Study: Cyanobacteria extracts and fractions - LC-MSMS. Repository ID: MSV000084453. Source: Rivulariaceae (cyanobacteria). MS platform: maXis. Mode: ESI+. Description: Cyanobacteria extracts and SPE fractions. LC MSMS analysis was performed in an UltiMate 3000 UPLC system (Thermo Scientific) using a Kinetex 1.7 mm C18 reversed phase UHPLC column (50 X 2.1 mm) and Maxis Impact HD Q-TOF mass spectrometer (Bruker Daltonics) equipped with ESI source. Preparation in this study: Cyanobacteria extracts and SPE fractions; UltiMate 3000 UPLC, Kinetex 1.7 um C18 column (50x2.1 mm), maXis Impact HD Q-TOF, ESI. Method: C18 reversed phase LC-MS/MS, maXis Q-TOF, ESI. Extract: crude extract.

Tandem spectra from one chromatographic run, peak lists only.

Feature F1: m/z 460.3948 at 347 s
         MZ  height [%]
-----------------------
    75.0077           1
    85.0680           1
   121.0729           1
   132.0528           2
   136.0361           1
   144.0772           2
   149.0726           2
   159.0661           2
   162.0869           2
   166.1020           3
   178.0623           1
   181.1473           1
   209.1104           1
   218.1179           1
   236.1305           1
   292.2504           1
   417.2383           1
   457.2828           1
   457.3721           1
   458.3315           1
   458.3979           1
   460.3947         100

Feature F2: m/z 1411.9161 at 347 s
         MZ  height [%]
-----------------------
    97.0317           1
   125.0701           1
   179.1253           1
   215.1525           1
   223.1540           4
   245.1696           1
   263.1852           2
   267.2192           1
   339.2402           1
   351.2798           1
   457.2606           1
   481.3078           1
   596.3960           1
   609.4184           1
   627.4250           1
   695.4680           1
   696.4915           1
  1407.8861           1
  1408.8879           2
  1409.7278           1
  1409.9034          29
  1411.9175         100

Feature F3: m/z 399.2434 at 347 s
         MZ  height [%]
-----------------------
    91.0227           9
    93.0362           8
   105.0392          11
   107.0568           8
   109.0720          12
   115.9298           8
   117.0402           8
   120.0520         100
   121.0370          19
   131.0567          10
   136.0358          22
   145.0737           9
   149.1080           9
   159.0907           7
   166.0617          24
   321.1948           8
   339.2110          14
   396.3171           7
   396.3607          12
   397.2807          11
   397.3257           8
   399.2409          76

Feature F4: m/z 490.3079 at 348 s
         MZ  height [%]
-----------------------
    89.0261           1
   133.0577           1
   144.0507           1
   177.0903           1
   333.1804           1
   377.2047           1
   487.3031           3
   487.3560          16
   487.7995           3
   488.3054           1
   488.3606           8
   490.3078         100

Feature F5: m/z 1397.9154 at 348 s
         MZ  height [%]
-----------------------
   155.0459           3
   173.0608           1
   223.1519           2
   241.0919           1
   327.1329           1
   345.1445           1
   346.1447           1
   545.2760           1
   703.4449           1
   722.4584           1
   722.9584           1
  1393.8649           1
  1394.8914           1
  1395.8839          19
  1397.9139         100

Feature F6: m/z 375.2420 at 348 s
         MZ  height [%]
-----------------------
    93.0368           2
    95.0528           3
   105.0395           4
   107.0213           3
   116.0079           3
   121.0720           2
   133.0744           3
   145.0683           2
   155.0565           3
   159.0927           2
   161.1052           3
   163.1258           2
   169.0861           2
   204.0927           2
   263.1659           3
   266.2007           2
   266.2657           2
   271.1530           2
   333.1884          10
   373.2246           3
   373.3373           2
   375.2427         100

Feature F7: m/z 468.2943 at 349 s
         MZ  height [%]
-----------------------
    89.0271           1
   133.0589           2
   135.0918           1
   140.0439           2
   142.0589           1
   177.0900           1
   185.0672           1
   333.1734           1
   465.2867           6
   465.7879           6
   466.2925           2
   468.2936         100

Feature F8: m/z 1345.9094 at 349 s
         MZ  height [%]
-----------------------
   223.1511         100
   224.1537          16
   251.1111          14
   263.1852          43
   269.1239          46
   333.1965          28
   373.2296          19
   391.2410          17
   423.2677          16
   555.3659          25
   569.3822          19
   587.3931          50
   588.3981          19
   605.4050          50
   606.4092          15
   619.4213          26
   623.4153          15
   637.4309          35
   638.4351          15
   655.4423          79
   656.4440          34
   673.4533          17

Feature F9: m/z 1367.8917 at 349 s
         MZ  height [%]
-----------------------
   495.3264           1
   692.4288           1
   692.9323           1
   695.4357           1
   696.4348           1
  1083.6576           1
  1141.6987           1
  1365.8815           1
  1367.8904         100

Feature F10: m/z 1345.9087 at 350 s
         MZ  height [%]
-----------------------
   223.1516         100
   224.1546          15
   263.1855          36
   267.2168          15
   269.1250          32
   295.2156          13
   313.2260          14
   333.1958          22
   351.2799          17
   373.2303          16
   391.2398          20
   555.3680          25
   569.3807          16
   573.3787          14
   587.3936          41
   605.4047          45
   619.4203          21
   623.4148          18
   637.4312          28
   655.4437          50
   656.4434          19
   673.4548          13

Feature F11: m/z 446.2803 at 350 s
         MZ  height [%]
-----------------------
   443.2720          11
   443.3285         100
   443.7721           7
   444.3318          42
   446.2799          81

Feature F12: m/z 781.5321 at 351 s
         MZ  height [%]
-----------------------
   781.5323         100

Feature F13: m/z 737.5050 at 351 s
         MZ  height [%]
-----------------------
   737.5052         100

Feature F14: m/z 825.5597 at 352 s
         MZ  height [%]
-----------------------
   107.0553           2
   121.0727           1
   123.0525           2
   147.0904           1
   149.0712           1
   155.0818           2
   159.0902           1
   165.1035           1
   179.1221           1
   183.1158           3
   187.0907           1
   195.1181           1
   213.1457           2
   223.1500           3
   249.1673           2
   399.2431           8
   400.2458           2
   563.3709           2
   581.3829           1
   613.4039           2
   693.4760           2
   825.5580         100

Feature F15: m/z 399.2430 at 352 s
         MZ  height [%]
-----------------------
    95.0523           3
   136.0360          15
   189.0213           3
   221.0959           4
   225.0465           3
   233.0470           5
   277.0779           3
   357.1929          13
   381.3442           3
   396.3484           3
   397.2769           3
   397.3571           3
   399.2423         100

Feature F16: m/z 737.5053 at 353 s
         MZ  height [%]
-----------------------
   337.1570           1
   399.2406           1
   734.4790           1
   735.4437           1
   737.5049         100

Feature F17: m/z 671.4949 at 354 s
         MZ  height [%]
-----------------------
    89.0264          20
    95.0163          14
    97.0321          21
   107.0549          18
   121.0737          16
   133.0599          23
   135.0881          18
   145.0739          16
   147.0926          20
   155.0816          20
   165.1042          14
   177.0894          16
   183.1172          20
   193.0649          22
   205.1382          20
   223.1515          88
   251.1128          14
   263.1858          23
   315.1517          16
   605.4219         100
   606.4292          20
   669.4149          30

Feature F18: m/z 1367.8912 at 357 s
         MZ  height [%]
-----------------------
   495.3282           1
   692.4265           1
   692.9285           1
   695.4352           1
  1083.6519           1
  1365.8937           1
  1367.8904         100

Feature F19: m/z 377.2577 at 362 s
         MZ  height [%]
-----------------------
   116.0414           1
   133.0708           1
   185.1083           1
   195.1297           6
   196.1330           1
   263.1492           2
   269.2878           1
   291.1521           8
   292.1549           2
   293.1620           1
   297.1713           1
   309.1619          24
   310.1668           4
   311.1734           1
   327.1706           6
   328.1787           2
   335.2112          10
   336.2132           1
   337.2069           1
   339.1802           1
   375.2418           1
   377.2581         100

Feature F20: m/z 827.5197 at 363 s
         MZ  height [%]
-----------------------
   123.0517          27
   155.0817          46
   159.0928          20
   181.1008          20
   183.1161          84
   205.1395          19
   223.1517          84
   231.1554          20
   249.1695         100
   291.1442          25
   293.1989          21
   341.2382          23
   359.2500          29
   545.3619          25
   563.3722          42
   581.3821          37
   582.3879          21
   595.3967          30
   613.4106          45
   631.4194          62
   632.4240          34
   681.4607          36

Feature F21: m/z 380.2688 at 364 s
         MZ  height [%]
-----------------------
    95.0558           7
   105.0395           4
   107.0584           5
   117.0409           5
   133.0728           7
   161.1077           5
   169.0803           4
   195.1299           5
   197.1190           6
   214.0793           6
   291.1472          14
   309.1625          38
   310.1656           9
   327.1714           6
   364.3096           3
   373.2168           4
   378.1865           3
   378.2910          27
   380.2682         100

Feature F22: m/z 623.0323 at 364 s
         MZ  height [%]
-----------------------
   289.9305           6
   331.9440           8
   351.9508           7
   353.9450           4
   393.9625          15
   413.9715          13
   415.9662          12
   455.9812          16
   457.9777           5
   475.9891          15
   477.9857          29
   540.0037          79
   541.0068           9
   558.0150          25
   619.4397           4
   620.4401           4
   623.0316         100

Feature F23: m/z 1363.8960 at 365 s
         MZ  height [%]
-----------------------
   183.1160           3
   219.1552           2
   223.1497          11
   249.1673           3
   251.1127           3
   263.1853           8
   267.2179           5
   269.1264           3
   321.1603           2
   333.1931           4
   495.3246           2
   537.3525           3
   551.3776           3
   605.4016           3
   619.4268           3
   637.4245           3
   655.4413           4
   678.4261           3
   692.9243           3
   695.4320           5
   709.4479           2
  1363.8966         100

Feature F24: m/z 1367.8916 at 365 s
         MZ  height [%]
-----------------------
   223.1523           1
   495.3271           1
   695.4363           1
  1363.8915           1
  1364.9028           2
  1365.8940           1
  1367.8903         100

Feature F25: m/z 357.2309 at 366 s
         MZ  height [%]
-----------------------
    83.0523           9
    93.0377           9
    95.0540          19
    97.0320           6
    97.0688           7
   105.0383          10
   109.0703           9
   119.0564           9
   121.0712           6
   133.0744          12
   135.0900          12
   145.0773           7
   149.1060          22
   161.1098           7
   293.2712           9
   297.1664           6
   310.2987          10
   316.2141          23
   317.2238           7
   338.2964           8
   355.2722         100
   357.2303          96

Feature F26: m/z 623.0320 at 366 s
         MZ  height [%]
-----------------------
   289.9298           4
   331.9427           9
   351.9529           5
   393.9624          17
   413.9716           9
   415.9670           8
   455.9829          16
   457.9791           6
   475.9903          18
   477.9861          31
   540.0042          80
   541.0078          11
   558.0142          26
   623.0322         100

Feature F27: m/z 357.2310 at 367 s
         MZ  height [%]
-----------------------
    69.0335           8
    81.0358           8
    93.0367          21
    95.0528          14
   107.0562          12
   109.0692           8
   121.0733          11
   131.0586           9
   133.0752          15
   135.0903          17
   149.1067          28
   155.0811          18
   159.0935          13
   163.1264          10
   173.0926           8
   177.1024          14
   195.1187          20
   310.2969          10
   316.2150          57
   317.2166          13
   355.2716         100
   357.2311          70

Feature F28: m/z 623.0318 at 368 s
         MZ  height [%]
-----------------------
   289.9297           4
   331.9422           9
   351.9498           6
   353.9448           4
   393.9636          16
   413.9709           9
   415.9664          10
   455.9833          13
   457.9794           4
   475.9917          17
   477.9855          30
   540.0039          82
   541.0066          10
   558.0158          26
   623.0319         100

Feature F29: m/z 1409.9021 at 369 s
         MZ  height [%]
-----------------------
   223.1535           1
   263.1881           1
   681.4191           1
  1407.9073           1
  1409.9023         100

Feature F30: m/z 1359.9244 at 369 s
         MZ  height [%]
-----------------------
   223.1514         100
   224.1545          17
   251.1122          15
   263.1854          42
   267.2177          19
   269.1244          39
   289.2035          14
   333.1959          25
   373.2295          14
   405.2907          12
   537.3571          17
   555.3665          21
   569.3836          23
   587.3940          50
   588.3935          14
   605.4047          27
   619.4188          32
   620.4236          15
   637.4323          25
   655.4461          19
   669.4561          12
   687.4664          17

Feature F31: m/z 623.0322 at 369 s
         MZ  height [%]
-----------------------
   289.9300           4
   331.9435           9
   351.9517           7
   353.9474           4
   393.9632          16
   395.9565           4
   413.9707          11
   415.9674          11
   455.9831          16
   457.9792           5
   475.9901          17
   477.9856          28
   540.0039          85
   541.0082           8
   558.0158          23
   623.0325         100

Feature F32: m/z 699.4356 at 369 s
         MZ  height [%]
-----------------------
   119.0579           9
   147.0910          10
   155.0822          13
   165.1030           8
   183.1184          21
   223.1506          37
   263.1860           9
   290.1673          11
   337.1628          10
   351.1749          15
   356.1919          20
   369.1855          14
   373.2276          11
   377.1921          10
   377.2597          12
   383.1276          12
   395.2042          16
   675.3845          12
   693.3788          10
   696.4451           8
   697.4138          18
   699.4337         100

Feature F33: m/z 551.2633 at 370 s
         MZ  height [%]
-----------------------
   142.0595           2
   145.0763           2
   231.1011           2
   421.1944           2
   461.2252           3
   462.2328           2
   463.2065           5
   487.2525           2
   488.2239           2
   493.2572           2
   495.3651           3
   505.2348           3
   522.2666           2
   523.2695           5
   533.2704          16
   534.2286           3
   534.2780           7
   535.2330           2
   548.4188           2
   549.2480          36
   549.3402           3
   551.2631         100

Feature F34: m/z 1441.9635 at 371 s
         MZ  height [%]
-----------------------
   495.3244           1
   513.3391           1
   693.3820           1
   727.4647           4
   728.4614           1
   729.4775           1
   737.4830           3
   738.4879           1
  1381.9092           1
  1382.8981           1
  1437.9021           2
  1438.9034           3
  1439.9070           2
  1441.9640         100

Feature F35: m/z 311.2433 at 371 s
         MZ  height [%]
-----------------------
    92.9874          17
    98.9432          26
   112.9605          29
   130.9745          94
   131.9772          16
   133.0739          17
   148.9863          55
   149.9901          17
   166.9998          21
   173.0982          18
   182.1009          15
   191.1088          28
   253.1687          15
   254.1735          17
   269.1625          15
   271.1805          36
   272.1846          26
   289.1922          57
   290.1974          28
   307.2003          15
   308.7365          14
   311.2443         100

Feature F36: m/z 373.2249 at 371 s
         MZ  height [%]
-----------------------
    98.9435          26
   112.9605           8
   130.9751          10
   131.0585           8
   133.0735          11
   143.0603           7
   145.0752           9
   247.1148          48
   253.1678          43
   269.1642          17
   271.1813          82
   273.1695           9
   287.1493          36
   287.1728          20
   288.1533           9
   289.1929         100
   290.1975          16
   307.2025          25
   327.2107          45
   345.2224          91
   346.2262          16
   373.2282          15

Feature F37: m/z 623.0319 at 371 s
         MZ  height [%]
-----------------------
   289.9300           5
   331.9445           6
   351.9510           7
   393.9637          14
   413.9715           9
   415.9649          11
   455.9818          14
   457.9781           5
   475.9900          16
   477.9850          30
   540.0042          77
   541.0073           8
   558.0160          26
   620.4413           5
   623.0316         100

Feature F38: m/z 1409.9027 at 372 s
         MZ  height [%]
-----------------------
   223.1516           1
   263.1852           1
   481.3160           1
   737.4504           1
  1125.6707           1
  1407.8835           1
  1409.9030         100

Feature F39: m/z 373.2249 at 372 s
         MZ  height [%]
-----------------------
    95.0573          11
    98.9427          24
   105.0400          11
   130.9766           9
   207.0796          31
   247.1155          12
   251.1506          10
   253.1678          46
   269.1631          23
   271.1806          64
   272.1841          16
   273.1774           9
   287.1508          15
   287.1770          30
   289.1909         100
   290.1952          23
   307.2041          13
   327.2100          44
   345.2202          82
   346.2233          17
   363.2346          11
   371.3385          12

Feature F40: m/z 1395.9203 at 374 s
         MZ  height [%]
-----------------------
   709.4544           1
  1393.8940           1
  1395.9227         100

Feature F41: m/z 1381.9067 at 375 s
         MZ  height [%]
-----------------------
   223.1489           1
   695.4360           1
   699.4332           1
   699.9378           1
   709.4518           1
  1378.9174           1
  1379.8960           2
  1381.9069         100

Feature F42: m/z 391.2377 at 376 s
         MZ  height [%]
-----------------------
   121.0704           1
   149.0185           1
   167.0320           1
   207.0123           3
   209.0109           1
   223.0453           3
   225.0261           7
   226.0240           2
   227.0195           1
   281.0396           1
   299.0497           2
   301.0498           1
   342.1758           1
   343.1735           1
   349.1893          35
   350.1927           5
   351.1806           1
   391.2380         100

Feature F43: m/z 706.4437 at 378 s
         MZ  height [%]
-----------------------
   107.0546           9
   139.0860          15
   155.0825          15
   183.1162          36
   223.1523          34
   256.1367          10
   263.1838          16
   282.1531          25
   290.1700          20
   316.1852           9
   337.1577          10
   363.2022          15
   364.2735          99
   365.2767          19
   369.1857          12
   397.1458          36
   479.2670          14
   528.4262          12
   564.3254          11
   702.9413          18
   703.4496          16
   706.4419         100

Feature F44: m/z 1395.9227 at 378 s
         MZ  height [%]
-----------------------
   495.3263           1
   709.4518           2
   710.4597           1
  1395.9224         100

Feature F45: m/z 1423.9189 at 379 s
         MZ  height [%]
-----------------------
   107.0553           1
   123.0525           1
   129.0636           1
   155.0819           1
   183.1163           1
   205.1366           1
   223.1515           3
   245.1727           1
   263.1868           3
   264.1924           1
   267.2169           1
   287.1872           1
   307.2140           1
   351.2766           1
   373.2635           1
   495.3217           1
   595.3931           1
   627.4235           1
   645.4380           1
   677.4616           1
  1421.8973           1
  1423.9176         100

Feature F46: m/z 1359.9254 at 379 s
         MZ  height [%]
-----------------------
   183.1162          19
   223.1513         100
   251.1119          22
   263.1860          75
   267.2173          31
   269.1240          48
   307.2146          19
   333.1958          31
   373.2292          27
   391.2415          20
   537.3551          20
   555.3680          32
   569.3839          34
   587.3943          67
   588.3979          29
   605.4044          44
   619.4205          55
   620.4256          22
   637.4329          49
   655.4441          23
   669.4598          20
   687.4702          29

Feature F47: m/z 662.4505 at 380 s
         MZ  height [%]
-----------------------
    97.0320          18
   107.0553          15
   121.0732          13
   123.0518          23
   129.0273          23
   129.0633          18
   135.0900          15
   139.0854          14
   147.0913          21
   155.0820          21
   159.0928          14
   161.1085          18
   163.0875          13
   165.0671          14
   183.1155          44
   191.1228          14
   223.1509         100
   224.1547          16
   251.1127          27
   263.1863          37
   269.1233          18
   659.4814          17

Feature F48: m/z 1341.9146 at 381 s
         MZ  height [%]
-----------------------
   123.0520          17
   183.1166          20
   223.1514         100
   251.1124          23
   263.1859          66
   267.2174          28
   269.1242          45
   277.1297          16
   307.2148          17
   333.1963          30
   373.2295          20
   391.2403          17
   537.3537          18
   555.3657          24
   569.3824          27
   587.3931          50
   588.3962          17
   605.4039          30
   619.4205          40
   620.4238          18
   637.4313          28
   687.4684          16

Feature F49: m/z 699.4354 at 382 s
         MZ  height [%]
-----------------------
   139.0856           8
   183.1166          27
   223.1507          14
   263.1859           8
   282.1519          10
   337.1566          10
   347.1897           7
   351.1744           8
   356.1934          13
   369.1873          14
   383.1297          22
   385.2148           8
   395.2037           9
   397.1457          14
   427.2310           9
   461.2519           8
   557.3136          13
   557.8173           8
   674.4187           9
   675.3804          11
   693.3928          12
   699.4351         100

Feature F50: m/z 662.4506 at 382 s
         MZ  height [%]
-----------------------
    95.0529          19
    97.0326          28
   107.0544          23
   109.0702          16
   119.0565          19
   121.0732          16
   123.0517          14
   129.0645          20
   135.0892          20
   147.0911          26
   155.0835          16
   161.1082          25
   183.1177          20
   193.0652          16
   223.1516         100
   245.1728          14
   251.1107          22
   263.1863          38
   516.2152          20
   576.1984          32
   577.2020          19
   659.4300          21

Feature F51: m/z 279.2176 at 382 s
         MZ  height [%]
-----------------------
    67.0162          27
    79.0192          27
    81.0350          72
    91.0219          17
    93.0366          51
    95.0529         100
   105.0389          20
   107.0540          43
   109.0710          50
   119.0577          18
   121.0728          68
   123.0885          16
   131.0582          32
   133.0739          19
   135.0899          55
   145.0758          24
   147.0922          15
   159.0920          22
   163.0895          19
   225.0245          14
   265.0073          21
   266.9843          40

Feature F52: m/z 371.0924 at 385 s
         MZ  height [%]
-----------------------
    73.0108          19
    91.0245           7
   149.0198          11
   167.0324          10
   169.0115           4
   225.0264           6
   250.9528           6
   266.9851          50
   267.9855          10
   268.9649          26
   269.9643           8
   270.9603           4
   281.0386          14
   283.0176          11
   284.9962         100
   285.9965          23
   286.9943          12
   299.0489          42
   300.0497           8
   301.0466           4
   303.0071          10
   355.0597           8

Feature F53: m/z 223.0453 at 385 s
         MZ  height [%]
-----------------------
    73.0112           3
   132.9860           3
   150.9976           6
   162.9474           3
   169.0118           8
   180.9583           2
   189.0004           3
   190.9805          72
   191.9804           8
   192.9783           7
   194.9752           3
   196.9558           5
   198.9708           2
   207.0131          79
   208.0143          10
   208.9925         100
   209.9933          15
   210.9893           6
   214.9668           3

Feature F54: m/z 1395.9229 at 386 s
         MZ  height [%]
-----------------------
   495.3245           1
   706.4453           2
   706.9469           1
   707.4476           1
   709.4521           1
   710.4548           1
  1393.9138           1
  1395.9232         100

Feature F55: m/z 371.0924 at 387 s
         MZ  height [%]
-----------------------
    73.0102          17
    91.0248          12
   149.0187           9
   167.0314          10
   225.0270           8
   265.0036           7
   266.9846          40
   267.9855          11
   268.9659          27
   269.9647           6
   281.0378          18
   283.0151           7
   284.0208           6
   284.9951         100
   285.9953          31
   286.9940          13
   299.0496          40
   300.0500           9
   301.0472           7
   303.0084          14
   355.0618           8
   369.2927           7

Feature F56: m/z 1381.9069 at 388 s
         MZ  height [%]
-----------------------
   223.1512           1
   263.1868           1
   699.4361           1
   699.9379           1
   709.4498           1
  1379.8956           2
  1381.9073         100

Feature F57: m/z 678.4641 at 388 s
         MZ  height [%]
-----------------------
    95.0528          11
    97.0325          13
   107.0559          15
   123.0523          12
   125.0677          13
   129.0266          19
   129.0638          16
   145.0761          12
   147.0904          16
   149.1073          13
   161.1105          14
   163.0887          15
   179.1197          12
   183.1160          48
   185.1108          12
   193.0644          16
   205.1392          13
   223.1511         100
   224.1571          13
   251.1112          17
   263.1850          28
   269.1242          13

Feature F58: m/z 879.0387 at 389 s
         MZ  height [%]
-----------------------
    96.9963          44
   101.0281          18
   123.0525          12
   129.0268          15
   155.0820          14
   157.0251         100
   161.0571          12
   183.1166          29
   185.0231          64
   199.0397          11
   223.1514          33
   235.0642          58
   249.0812          49
   249.1689          30
   359.2484          11
   563.3723          16
   581.3818          12
   595.4001          12
   613.4100          20
   631.4210          27
   663.4478          14
   681.4580          25

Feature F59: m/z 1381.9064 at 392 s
         MZ  height [%]
-----------------------
   223.1523           1
   263.1855           1
   695.4393           1
  1378.9149           1
  1379.9011           3
  1381.9070         100

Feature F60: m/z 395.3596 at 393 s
         MZ  height [%]
-----------------------
    81.0349          29
    91.0209          17
    93.0375          22
    95.0534          32
   105.0395          31
   107.0551          21
   109.0705          29
   131.0578          30
   133.0738          72
   145.0758         100
   146.0789          19
   147.0915          51
   149.1080          16
   157.0768          27
   159.0928          98
   160.0965          16
   161.1076          23
   163.1255          16
   173.1108          42
   199.1284          21
   213.1449          22
   395.3591          64

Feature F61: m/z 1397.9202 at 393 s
         MZ  height [%]
-----------------------
   129.0259           1
   183.1167           1
   223.1504           3
   263.1838           1
   295.2131           1
   351.2818           1
   373.2642           1
   495.3225           1
   569.3809           1
   587.3983           1
   619.4257           1
   717.4559           1
  1113.6782           1
  1393.9137           1
  1394.9200           1
  1395.9207          23
  1397.9177         100

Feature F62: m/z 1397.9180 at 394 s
         MZ  height [%]
-----------------------
   129.0257           1
   223.1515           2
   263.1855           1
   269.1260           1
   319.2542           1
   495.3246           1
   555.3667           1
   569.3837           1
   587.3965           1
   703.4415           1
   717.4591           1
  1393.9124           1
  1394.9147           2
  1395.9183          19
  1397.9180         100

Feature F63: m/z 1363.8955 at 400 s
         MZ  height [%]
-----------------------
   223.1532           1
   495.3244           1
   695.4375           1
  1363.8962         100
